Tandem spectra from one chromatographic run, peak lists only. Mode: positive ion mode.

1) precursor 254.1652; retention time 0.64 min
70.0706 = 72; 98.0622 = 68; 109.0315 = 44
110.0722 = 72; 122.0999 = 103; 125.0705 = 260
137.0471 = 63; 154.0811 = 81; 167.0496 = 50
167.1176 = 123; 168.0810 = 53; 170.1532 = 44
195.1156 = 1000; 196.1184 = 118; 234.9541 = 79
236.9571 = 61; 245.1110 = 42; 252.0652 = 90

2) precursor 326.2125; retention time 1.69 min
70.0667 = 163; 71.0694 = 90; 84.0817 = 79
86.0966 = 183; 98.0613 = 65; 110.0722 = 84
116.0719 = 183; 167.1567 = 101; 172.0458 = 71
183.1465 = 65; 190.0332 = 144; 192.1037 = 79
195.1725 = 55; 196.1176 = 63; 197.0560 = 55
213.1235 = 1000; 214.1256 = 98; 256.0783 = 84
271.0923 = 84; 290.1382 = 52

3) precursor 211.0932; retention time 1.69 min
84.9607 = 90; 110.0722 = 120; 141.0530 = 104
167.1155 = 74; 168.0688 = 1000; 169.0741 = 185
182.0836 = 120; 183.0890 = 256; 184.1017 = 54
196.0581 = 330; 197.0654 = 84; 198.0683 = 63

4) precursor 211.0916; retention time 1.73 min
92.9724 = 51; 110.0692 = 95; 120.0868 = 36
125.0758 = 38; 142.0494 = 57; 154.0730 = 114
162.1026 = 62; 166.0624 = 44; 167.0758 = 40
168.0701 = 589; 169.0739 = 167; 170.0699 = 49
181.0734 = 40; 181.9875 = 38; 182.0839 = 172
183.0914 = 301; 184.0986 = 87; 186.0735 = 61
196.0643 = 653; 197.0582 = 93; 201.0757 = 36
207.1311 = 36; 211.0880 = 1000

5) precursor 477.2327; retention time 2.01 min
69.0315 = 113; 74.0606 = 101; 101.0692 = 101
113.1085 = 119; 120.0821 = 107; 140.0854 = 104
150.0571 = 262; 151.0600 = 329; 157.0965 = 317
158.1102 = 101; 168.0641 = 107; 175.1004 = 125
214.0544 = 287; 215.1422 = 226; 217.1168 = 140
229.1554 = 1000; 230.1545 = 159; 231.1449 = 98
235.0667 = 256; 237.1226 = 338; 249.0869 = 335
281.0748 = 223; 289.1071 = 104; 327.3605 = 125
378.1273 = 902; 379.1276 = 134; 396.2060 = 128
431.1761 = 110

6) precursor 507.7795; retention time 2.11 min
70.0662 = 99; 110.0733 = 236; 167.1238 = 75
191.0834 = 146; 195.1125 = 73; 208.1192 = 109
217.1187 = 1000; 218.1115 = 76; 221.1029 = 99
235.1232 = 113; 237.1151 = 157; 244.1284 = 85
248.1139 = 78; 249.1240 = 87; 266.1223 = 138
267.1295 = 143; 272.1380 = 81; 296.1604 = 87
314.1727 = 528; 327.1562 = 85; 337.6941 = 82
345.1708 = 147; 346.1554 = 161; 363.1766 = 360
391.1827 = 78; 413.2221 = 82; 473.2319 = 146
474.2074 = 239

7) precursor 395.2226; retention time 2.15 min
83.0621 = 107; 84.0817 = 72; 86.0522 = 87
110.0725 = 1000; 111.0776 = 100; 120.0799 = 122
136.0787 = 139; 138.0712 = 76; 155.0917 = 268
169.0575 = 105; 178.1265 = 72; 200.0197 = 72
205.0815 = 72; 207.1036 = 72; 217.1192 = 209
218.1196 = 124; 229.1630 = 107; 231.0872 = 78
249.0929 = 157; 266.1253 = 891; 267.1287 = 233
300.1465 = 102; 314.1672 = 126; 333.2344 = 74
339.2073 = 118; 345.1610 = 148; 352.1831 = 74
363.1742 = 146

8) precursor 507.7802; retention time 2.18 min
70.0639 = 61; 110.0738 = 118; 155.0934 = 167
181.0970 = 66; 183.1469 = 70; 191.0827 = 134
208.1111 = 89; 217.1197 = 1000; 235.1215 = 70
237.1161 = 266; 238.1241 = 96; 246.1218 = 161
266.1261 = 362; 267.1192 = 60; 314.1707 = 592
315.1744 = 179; 328.1793 = 99; 339.2018 = 66
345.1688 = 218; 346.1581 = 166; 363.1769 = 334
364.1818 = 59; 380.2076 = 82; 446.2113 = 102
448.2662 = 64; 473.2262 = 195; 474.2122 = 279
491.2345 = 100

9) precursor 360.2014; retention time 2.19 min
70.0654 = 183; 84.0467 = 76; 87.0948 = 91
96.8658 = 73; 104.0438 = 91; 115.0559 = 91
117.0747 = 73; 118.0907 = 110; 120.0745 = 114
130.0501 = 107; 132.1153 = 88; 147.0736 = 142
149.1058 = 85; 166.0954 = 82; 172.1044 = 110
181.0993 = 79; 211.1115 = 82; 212.1054 = 79
215.1558 = 73; 219.1437 = 76; 229.1561 = 1000
230.0761 = 73; 230.1544 = 101; 231.0970 = 117
243.0697 = 69; 251.1554 = 95; 312.1915 = 101
354.2078 = 79

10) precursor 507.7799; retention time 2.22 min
84.0467 = 120; 101.0759 = 150; 110.0740 = 146
155.0964 = 351; 180.1057 = 113; 183.1532 = 242
191.0789 = 176; 208.1123 = 266; 213.1281 = 126
217.1183 = 1000; 233.0952 = 223; 237.1221 = 139
266.1280 = 257; 267.1261 = 176; 272.1430 = 158
295.1519 = 120; 302.1623 = 126; 314.1674 = 944
315.1684 = 120; 328.6891 = 156; 342.1835 = 122
342.6907 = 173; 345.1637 = 221; 346.1528 = 250
363.1817 = 405; 445.2418 = 120; 474.2098 = 482
475.2166 = 167

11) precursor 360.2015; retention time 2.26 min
70.0643 = 184; 86.0956 = 63; 104.0549 = 94
105.0552 = 59; 132.1080 = 63; 142.0693 = 52
144.0897 = 52; 150.0568 = 82; 153.1016 = 103
181.0940 = 128; 183.1485 = 125; 185.1619 = 52
192.1302 = 54; 201.1154 = 90; 215.0863 = 63
217.1345 = 75; 218.1257 = 57; 220.1071 = 57
229.1552 = 1000; 230.1600 = 215; 235.7714 = 63
240.1370 = 63; 244.0843 = 63; 245.0830 = 71
260.1541 = 67; 263.1366 = 132; 267.1087 = 63
269.1544 = 77

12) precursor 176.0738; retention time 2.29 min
68.0135 = 68; 91.0589 = 73; 95.0490 = 68
99.9768 = 75; 103.0528 = 61; 108.0091 = 45
117.0541 = 75; 118.0423 = 70; 120.0431 = 77
121.0529 = 61; 130.0748 = 122; 135.0622 = 59
155.0639 = 61; 158.0578 = 75; 159.0677 = 1000
160.0643 = 54; 161.0739 = 45; 174.0921 = 100
176.0736 = 376

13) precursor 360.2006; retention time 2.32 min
70.0659 = 102; 86.0971 = 34; 104.0546 = 91
120.0820 = 44; 125.0742 = 25; 183.1482 = 51
201.1057 = 32; 217.1378 = 27; 229.1567 = 1000
230.1600 = 121; 239.1310 = 20; 263.1367 = 32
312.1888 = 22

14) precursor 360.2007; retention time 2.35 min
70.0656 = 99; 86.0960 = 21; 98.0613 = 23
104.0521 = 132; 105.0583 = 25; 117.0773 = 20
120.0799 = 26; 181.1041 = 63; 183.1472 = 60
197.1007 = 25; 201.1072 = 43; 216.0970 = 27
228.1414 = 30; 229.1564 = 1000; 230.1552 = 157
231.1163 = 28; 233.0778 = 24; 239.1367 = 31
264.1498 = 22; 269.1492 = 25; 302.1486 = 22
312.1873 = 64; 312.8899 = 22; 325.0817 = 22
358.1653 = 20

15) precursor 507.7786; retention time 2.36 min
70.0574 = 180; 110.0697 = 444; 155.0960 = 360
159.0927 = 151; 173.0924 = 155; 181.0934 = 184
191.0832 = 201; 195.1059 = 142; 206.1234 = 155
217.1153 = 1000; 218.1207 = 159; 232.1271 = 205
237.1188 = 243; 266.1237 = 272; 287.1710 = 155
300.1134 = 159; 314.1794 = 352; 328.1613 = 213
328.6888 = 197; 337.2051 = 151; 345.1706 = 423
363.1734 = 427; 392.1740 = 218; 400.1879 = 167
446.2154 = 305; 474.2079 = 473; 491.2375 = 184
492.2278 = 188

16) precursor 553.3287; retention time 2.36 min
70.0681 = 244; 86.0960 = 157; 139.0916 = 153
147.0719 = 178; 166.0833 = 169; 181.1250 = 149
183.1558 = 711; 192.0506 = 182; 211.1459 = 504
212.1048 = 735; 226.1273 = 198; 229.1549 = 1000
230.1162 = 475; 231.1163 = 264; 243.0496 = 145
244.1310 = 996; 245.1192 = 599; 258.1019 = 165
279.1483 = 219; 283.1512 = 186; 292.1285 = 194
309.1394 = 376; 310.2088 = 182; 325.1805 = 244
326.1826 = 231; 343.2027 = 194; 395.1924 = 178
440.2621 = 194

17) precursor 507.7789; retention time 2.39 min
181.0959 = 149; 191.0739 = 121; 199.1100 = 153
208.1132 = 153; 209.0970 = 128; 217.1195 = 1000
218.1221 = 138; 226.1158 = 162; 237.1158 = 289
245.1057 = 98; 254.1301 = 119; 264.1224 = 100
266.1270 = 204; 267.1291 = 113; 286.1454 = 119
295.1453 = 215; 300.1490 = 125; 314.1739 = 500
315.1628 = 106; 327.1533 = 128; 328.1856 = 264
345.1600 = 162; 363.1840 = 204; 445.2321 = 109
446.2111 = 145; 447.2218 = 96; 474.2109 = 247
475.2044 = 113

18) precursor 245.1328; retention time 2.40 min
70.0680 = 104; 91.0526 = 113; 93.0461 = 87
103.0590 = 74; 112.0266 = 61; 120.0809 = 942
121.0876 = 142; 126.0787 = 94; 131.0549 = 65
137.0724 = 100; 144.0665 = 68; 153.0638 = 288
154.0741 = 1000; 155.0715 = 178; 163.0452 = 78
169.0739 = 181; 171.1022 = 146; 172.0989 = 52
217.1286 = 194; 222.0686 = 61; 232.0375 = 61
235.1255 = 74; 243.1586 = 81

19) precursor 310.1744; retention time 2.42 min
70.0668 = 140; 84.0798 = 255; 104.0537 = 299
106.0505 = 74; 119.0413 = 57; 120.0800 = 391
130.0892 = 217; 133.0840 = 74; 147.1098 = 380
153.1276 = 87; 154.0730 = 119; 172.1042 = 64
181.0905 = 87; 182.1040 = 68; 191.0889 = 57
199.1461 = 53; 209.1306 = 113; 212.1329 = 72
217.1341 = 616; 218.1349 = 55; 226.1551 = 176
227.1406 = 121; 230.0998 = 55; 239.0908 = 79
244.1666 = 1000; 245.1405 = 178; 300.1767 = 193
301.1741 = 127

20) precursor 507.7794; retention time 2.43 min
110.0752 = 208; 167.1256 = 157; 180.1140 = 117
181.0974 = 259; 189.0677 = 114; 193.1031 = 162
199.1101 = 128; 208.1061 = 288; 209.0896 = 105
213.1181 = 117; 217.1174 = 1000; 235.1139 = 142
237.1157 = 142; 249.1011 = 160; 266.1311 = 331
295.1491 = 122; 314.1697 = 385; 315.1803 = 168
318.1520 = 142; 328.1818 = 197; 342.1712 = 197
345.1703 = 225; 346.1497 = 197; 363.1817 = 248
409.0600 = 122; 446.2275 = 140; 473.2176 = 108
474.2124 = 242

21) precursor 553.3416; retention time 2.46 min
70.0653 = 32; 167.0833 = 93; 183.1493 = 189
184.1075 = 108; 195.0750 = 71; 211.1430 = 149
212.1046 = 433; 213.1072 = 45; 229.1554 = 1000
230.1582 = 73; 231.1219 = 23; 239.1387 = 63
244.1319 = 65; 264.1352 = 31; 267.1325 = 62
280.1644 = 29; 307.1750 = 56; 308.1625 = 98
309.1447 = 253; 310.1576 = 74; 325.1887 = 217
326.1790 = 97; 343.1987 = 106; 344.1949 = 31
422.2349 = 35; 423.2223 = 52; 440.2478 = 198
441.2516 = 34

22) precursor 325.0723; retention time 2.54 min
72.0770 = 88; 86.0890 = 76; 94.0633 = 85
102.0585 = 68; 120.0867 = 74; 121.0442 = 108
144.0512 = 68; 146.0270 = 320; 152.0463 = 71
153.1092 = 94; 155.0397 = 76; 163.0208 = 176
166.0623 = 82; 172.0412 = 651; 179.1144 = 88
180.0495 = 173; 190.0340 = 1000; 191.0359 = 198
192.0504 = 68; 206.0375 = 110; 221.0534 = 68
222.0082 = 116; 222.1255 = 94; 224.0254 = 91
231.0578 = 71; 247.0905 = 82; 267.0666 = 74
313.0586 = 68

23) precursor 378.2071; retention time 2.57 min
70.0666 = 451; 86.0945 = 222; 115.0860 = 91
120.0759 = 116; 125.0714 = 145; 126.0758 = 79
129.1033 = 93; 150.0525 = 195; 157.0618 = 349
167.0822 = 1000; 175.0709 = 170; 184.1133 = 438
195.0764 = 166; 201.1276 = 138; 203.0633 = 156
211.1371 = 93; 212.1047 = 553; 229.1556 = 728
230.1660 = 131; 234.1557 = 86; 239.1394 = 211
255.0678 = 88; 264.1375 = 125; 280.1555 = 98
298.1372 = 109; 300.1195 = 127; 309.1408 = 197
316.1376 = 127

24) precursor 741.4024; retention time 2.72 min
155.0839 = 214; 183.1534 = 120; 188.1430 = 69
217.1353 = 179; 230.1148 = 1000; 231.1171 = 97
232.1178 = 66; 240.1771 = 165; 245.1310 = 154
252.1367 = 190; 268.1646 = 108; 302.1481 = 139
332.0720 = 57; 337.2239 = 261; 338.2246 = 66
365.2169 = 367; 366.2374 = 71; 440.2422 = 57
451.1643 = 57; 484.2879 = 378; 485.2989 = 133
497.2647 = 62; 512.2850 = 685; 513.2946 = 185
514.2974 = 131; 594.3287 = 134; 724.3472 = 105
741.3990 = 406

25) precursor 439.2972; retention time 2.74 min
70.0637 = 208; 84.0466 = 40; 86.0939 = 119
98.0597 = 125; 114.0870 = 35; 116.0744 = 197
120.0839 = 54; 126.0543 = 35; 140.1460 = 37
165.0986 = 40; 181.1506 = 40; 183.1510 = 924
184.1492 = 149; 195.1101 = 35; 211.1439 = 1000
212.1518 = 154; 217.1191 = 37; 222.0783 = 35
227.1315 = 35; 229.1567 = 496; 230.1567 = 206
276.1214 = 65; 301.1079 = 42; 324.2364 = 55
326.2067 = 335; 340.2014 = 37; 346.1682 = 37
381.1778 = 48

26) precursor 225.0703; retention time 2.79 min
102.0329 = 33; 128.0465 = 36; 130.0427 = 36
135.0397 = 40; 152.0451 = 100; 153.0384 = 46
154.0494 = 78; 154.1601 = 34; 170.0617 = 96
171.0705 = 48; 179.0607 = 1000; 180.0627 = 112
181.0713 = 42; 197.0738 = 36; 206.0410 = 40
207.0570 = 430; 208.0679 = 81; 213.1276 = 37
225.0697 = 147

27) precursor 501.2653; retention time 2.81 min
70.0672 = 180; 128.0805 = 102; 136.0736 = 329
155.0802 = 434; 183.1510 = 219; 184.0792 = 201
188.0753 = 144; 195.0302 = 114; 204.1437 = 171
213.0884 = 314; 217.1344 = 446; 229.0999 = 554
230.1148 = 1000; 231.1167 = 323; 233.1312 = 275
240.1720 = 138; 245.1228 = 299; 261.1231 = 275
262.1215 = 132; 283.1397 = 165; 301.1900 = 105
302.1437 = 186; 337.2231 = 470; 338.2254 = 183
366.2567 = 105; 397.1973 = 138; 399.2082 = 138
446.1957 = 111

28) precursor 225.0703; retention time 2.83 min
101.9493 = 70; 133.1062 = 44; 150.0334 = 73
152.0509 = 136; 153.0487 = 77; 166.1365 = 42
167.1568 = 46; 170.0452 = 62; 171.0577 = 229
179.0619 = 1000; 179.8892 = 35; 180.0643 = 156
181.0708 = 97; 197.0650 = 46; 198.0953 = 64
207.0559 = 640; 225.0665 = 114

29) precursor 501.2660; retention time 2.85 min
115.0831 = 84; 120.0809 = 166; 133.0592 = 67
136.0752 = 154; 155.0839 = 196; 183.1483 = 271
184.0791 = 70; 213.0895 = 450; 217.1343 = 141
230.1160 = 1000; 231.1189 = 109; 233.1253 = 158
240.1752 = 218; 245.1275 = 230; 252.1304 = 149
261.1265 = 154; 269.1578 = 97; 301.1887 = 59
302.1518 = 55; 329.1903 = 54; 337.2208 = 204
338.2298 = 93; 365.2151 = 60; 390.1903 = 54
399.2157 = 89; 400.2112 = 84; 408.1927 = 67
409.1847 = 55

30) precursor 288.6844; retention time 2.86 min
70.0642 = 123; 86.0983 = 103; 110.0727 = 1000
111.0747 = 46; 116.0719 = 207; 117.0745 = 42
141.1059 = 64; 160.0640 = 60; 162.0539 = 42
165.1355 = 46; 172.0791 = 38; 174.0749 = 58
177.1017 = 48; 178.1348 = 215; 179.1487 = 117
181.1077 = 78; 186.1344 = 42; 188.0787 = 42
206.1324 = 219; 223.1545 = 423; 248.1438 = 40
251.1521 = 127; 252.1561 = 62; 258.0096 = 42
269.0809 = 62

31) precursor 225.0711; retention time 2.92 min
84.9605 = 42; 152.0430 = 35; 170.0614 = 98
179.0619 = 1000; 180.0687 = 76; 181.0728 = 61
195.0475 = 31; 196.0994 = 32; 197.0713 = 119
207.0571 = 239; 214.0588 = 31

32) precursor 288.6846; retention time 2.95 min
70.0680 = 69; 83.0735 = 43; 86.0922 = 68
95.0611 = 62; 110.0710 = 1000; 111.0697 = 41
112.0535 = 43; 138.0709 = 49; 151.1202 = 51
155.0951 = 156; 155.1586 = 54; 173.1088 = 49
178.1325 = 486; 179.1365 = 165; 181.1074 = 41
183.1461 = 51; 188.1017 = 68; 190.1382 = 45
191.0974 = 60; 206.1276 = 56; 209.9751 = 45
223.1602 = 396; 224.1650 = 124; 229.1529 = 54
234.1357 = 58; 251.1537 = 122; 270.1795 = 152
274.2071 = 43

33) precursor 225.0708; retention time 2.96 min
103.0331 = 50; 119.9609 = 50; 128.0513 = 46
141.0981 = 83; 145.0626 = 85; 152.0459 = 74
153.0413 = 65; 171.0546 = 107; 179.0614 = 1000
180.0668 = 144; 181.0687 = 63; 182.0780 = 57
197.0691 = 90; 198.0679 = 59; 207.0603 = 247
208.0583 = 83; 225.0692 = 273

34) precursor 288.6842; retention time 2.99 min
70.0627 = 188; 85.0899 = 54; 86.0958 = 69
95.0602 = 136; 110.0719 = 1000; 111.0775 = 136
116.0698 = 87; 120.0868 = 80; 121.0386 = 82
135.0841 = 64; 161.1140 = 75; 178.1380 = 437
179.1316 = 62; 184.1050 = 59; 200.0736 = 103
204.1422 = 57; 223.1570 = 653; 224.1547 = 260
229.1532 = 51; 235.1452 = 49; 238.0768 = 77
251.1554 = 123; 270.1903 = 64; 287.1816 = 57

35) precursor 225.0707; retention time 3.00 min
101.9556 = 26; 128.0587 = 45; 130.0427 = 33
145.0551 = 31; 153.0473 = 33; 154.0493 = 29
170.0562 = 44; 179.0620 = 1000; 180.0650 = 125
181.0813 = 51; 184.0791 = 34; 196.0906 = 53
197.0712 = 179; 207.0571 = 237; 208.0614 = 103
225.0671 = 151

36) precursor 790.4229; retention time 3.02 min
120.1014 = 41; 127.0853 = 55; 136.0813 = 91
155.0835 = 127; 217.1315 = 133; 229.1564 = 759
230.1580 = 126; 233.1290 = 246; 245.1258 = 113
252.1288 = 49; 261.1238 = 194; 270.1594 = 73
286.1780 = 283; 287.1853 = 43; 337.2285 = 55
338.2311 = 65; 343.1757 = 41; 383.2303 = 1000
384.2330 = 156; 385.2340 = 47; 390.1853 = 134
393.2181 = 41; 408.1983 = 90; 474.0432 = 44
530.2922 = 107; 562.2692 = 122; 627.3665 = 64
790.4136 = 278

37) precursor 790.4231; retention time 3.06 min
120.0782 = 62; 136.0787 = 94; 155.0807 = 212
212.0997 = 47; 217.1344 = 127; 218.1351 = 53
229.1566 = 586; 230.1665 = 59; 231.1647 = 47
233.1307 = 450; 252.1360 = 64; 261.1244 = 94
262.1289 = 83; 270.1427 = 70; 286.1808 = 374
337.2139 = 52; 370.2361 = 47; 383.2267 = 1000
384.2333 = 270; 385.2243 = 61; 390.1834 = 97
408.1969 = 86; 477.7281 = 52; 505.2524 = 53
513.2354 = 52; 530.2925 = 144; 562.2645 = 115
790.4210 = 217

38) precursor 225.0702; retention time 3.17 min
113.9644 = 44; 120.0448 = 58; 152.0549 = 243
170.0616 = 84; 179.0610 = 1000; 180.0699 = 182
196.0906 = 72; 197.0625 = 75; 198.0681 = 100
207.0566 = 182; 208.0659 = 210; 225.0691 = 227

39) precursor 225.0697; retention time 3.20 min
92.0465 = 69; 129.0486 = 61; 153.0460 = 61
154.0490 = 56; 170.0644 = 61; 178.0356 = 119
179.0613 = 1000; 180.0615 = 238; 197.0760 = 113
207.0607 = 364; 208.0635 = 48; 225.0685 = 96

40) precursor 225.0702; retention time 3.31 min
92.0526 = 32; 119.9609 = 56; 120.0446 = 37
129.0413 = 36; 130.0570 = 34; 152.0494 = 66
153.0488 = 55; 159.0894 = 39; 170.0528 = 30
178.0292 = 36; 179.0606 = 1000; 180.0642 = 136
195.0563 = 34; 196.0635 = 32; 197.0733 = 82
207.0549 = 412; 208.0620 = 128; 225.0730 = 198

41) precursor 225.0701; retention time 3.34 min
128.0525 = 27; 129.0441 = 43; 130.0426 = 20
151.0372 = 23; 152.0503 = 107; 153.0487 = 34
154.0412 = 24; 170.0595 = 77; 171.0579 = 57
172.0673 = 31; 178.0403 = 53; 179.0606 = 1000
180.0644 = 114; 181.0817 = 30; 197.0664 = 47
207.0557 = 481; 208.0568 = 70

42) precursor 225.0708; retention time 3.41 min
130.0404 = 26; 152.0488 = 73; 153.0457 = 41
170.0613 = 36; 171.0545 = 49; 179.0615 = 1000
180.0622 = 141; 181.0746 = 23; 197.0710 = 42
207.0570 = 271; 208.0605 = 31; 225.0673 = 89

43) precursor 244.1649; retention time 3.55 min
114.9806 = 99; 116.0561 = 99; 146.0627 = 107
154.0690 = 68; 156.0733 = 82; 159.0667 = 463
160.0721 = 58; 163.1512 = 88; 167.0743 = 74
172.0782 = 452; 184.0782 = 280; 185.0786 = 99
188.0613 = 55; 197.0828 = 77; 198.0863 = 71
202.1256 = 90; 213.0811 = 74; 214.1525 = 107
241.2246 = 90; 242.1561 = 79; 244.1683 = 1000

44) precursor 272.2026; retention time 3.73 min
139.9949 = 58; 146.0704 = 53; 152.9593 = 70
154.0649 = 75; 159.0684 = 380; 170.0614 = 53
172.0781 = 192; 175.0643 = 60; 178.0496 = 66
184.0739 = 338; 185.0788 = 111; 188.0872 = 49
189.0237 = 51; 189.9537 = 49; 197.0824 = 62
198.0962 = 64; 201.0754 = 43; 224.1153 = 43
243.0789 = 90; 248.9876 = 51; 270.1852 = 276
272.2006 = 1000

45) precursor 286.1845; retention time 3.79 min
94.0633 = 66; 146.0625 = 89; 158.0604 = 236
159.0667 = 1000; 160.0833 = 141; 162.0570 = 374
172.0739 = 266; 176.0736 = 144; 181.9836 = 69
183.0687 = 403; 184.0750 = 315; 185.0836 = 85
186.0634 = 193; 187.0623 = 220; 188.0718 = 239
192.0417 = 72; 196.0817 = 92; 198.0922 = 256
200.1117 = 157; 201.0937 = 89; 211.1037 = 98
226.0944 = 92; 241.1771 = 89; 243.9446 = 121
258.1529 = 102; 268.1720 = 85; 270.1823 = 528
284.2080 = 62

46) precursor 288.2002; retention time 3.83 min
129.0704 = 27; 131.0767 = 31; 132.0418 = 99
156.0412 = 28; 158.0602 = 35; 159.0685 = 536
160.0772 = 159; 162.0567 = 55; 172.0744 = 144
173.0844 = 84; 175.0578 = 113; 176.0735 = 34
183.0718 = 31; 184.0751 = 88; 185.0887 = 47
186.0625 = 81; 187.0696 = 41; 188.0708 = 89
189.0763 = 34; 198.0903 = 141; 199.0919 = 79
202.0800 = 35; 227.1312 = 33; 241.1351 = 36
270.1833 = 1000; 271.1877 = 216; 286.1800 = 254
288.1976 = 496

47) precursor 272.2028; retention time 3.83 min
129.0559 = 49; 130.0644 = 42; 138.9637 = 30
143.1041 = 59; 146.0239 = 31; 158.0621 = 45
159.0695 = 271; 160.0719 = 101; 168.1220 = 36
171.0604 = 40; 172.0763 = 419; 173.0801 = 105
174.9841 = 30; 175.0570 = 49; 176.0650 = 52
178.0523 = 24; 180.0796 = 37; 184.0769 = 251
185.0762 = 147; 186.0850 = 107; 187.1094 = 85
198.0884 = 128; 199.1090 = 28; 200.1095 = 36
246.1795 = 31; 256.1289 = 39; 270.1860 = 480
272.2022 = 1000

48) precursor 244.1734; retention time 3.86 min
120.0518 = 36; 130.0620 = 58; 145.0551 = 36
146.0625 = 121; 147.0656 = 55; 153.0541 = 55
155.9856 = 40; 158.0863 = 32; 159.0690 = 581
160.0726 = 123; 161.0735 = 40; 162.0701 = 52
169.0822 = 45; 170.0533 = 52; 171.0772 = 78
172.0739 = 252; 172.1376 = 65; 173.0833 = 36
175.0661 = 84; 178.9013 = 65; 183.0686 = 39
184.0767 = 160; 185.0795 = 94; 188.0611 = 47
199.0561 = 40; 200.9401 = 37; 242.1551 = 173
244.1703 = 1000

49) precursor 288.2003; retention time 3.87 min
120.0448 = 55; 130.0717 = 50; 146.0598 = 73
147.0734 = 61; 155.0794 = 53; 156.0732 = 52
158.0603 = 55; 159.0682 = 666; 160.0725 = 166
162.0533 = 153; 168.0808 = 57; 172.0741 = 198
175.0630 = 273; 176.0651 = 118; 183.0654 = 170
184.0763 = 235; 185.0778 = 105; 186.0907 = 260
188.0786 = 97; 189.0764 = 52; 193.9454 = 73
198.0850 = 235; 202.0892 = 59; 212.1143 = 63
215.9937 = 61; 270.1861 = 464; 286.1758 = 101
288.1976 = 1000

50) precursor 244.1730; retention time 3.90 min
104.0578 = 26; 115.0555 = 44; 120.0497 = 34
124.9900 = 37; 130.0643 = 29; 144.0433 = 43
145.0472 = 35; 146.0604 = 37; 147.0577 = 34
158.0649 = 68; 159.0676 = 860; 160.0716 = 120
172.0740 = 380; 173.0813 = 69; 174.0858 = 35
175.0636 = 261; 177.0473 = 35; 184.0729 = 363
185.0822 = 59; 186.0827 = 64; 203.0868 = 33
242.1497 = 245; 244.1691 = 1000

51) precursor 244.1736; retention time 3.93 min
130.0630 = 68; 131.0693 = 20; 146.0545 = 20
147.0681 = 23; 158.0624 = 53; 159.0688 = 691
160.0739 = 82; 166.0045 = 16; 168.0824 = 48
172.0758 = 239; 173.0789 = 80; 174.0829 = 23
175.0629 = 53; 184.0790 = 125; 185.0817 = 102
186.0637 = 92; 187.0867 = 22; 198.0925 = 16
199.0917 = 18; 201.1114 = 16; 208.9325 = 14
242.1548 = 129; 244.1701 = 1000

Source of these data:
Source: Pseudomonas aeruginosa
Instrument: microTOF LC
Preparation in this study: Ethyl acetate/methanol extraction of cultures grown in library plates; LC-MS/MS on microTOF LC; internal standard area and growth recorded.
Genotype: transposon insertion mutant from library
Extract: ethyl acetate/methanol
Strain: PA14
Project: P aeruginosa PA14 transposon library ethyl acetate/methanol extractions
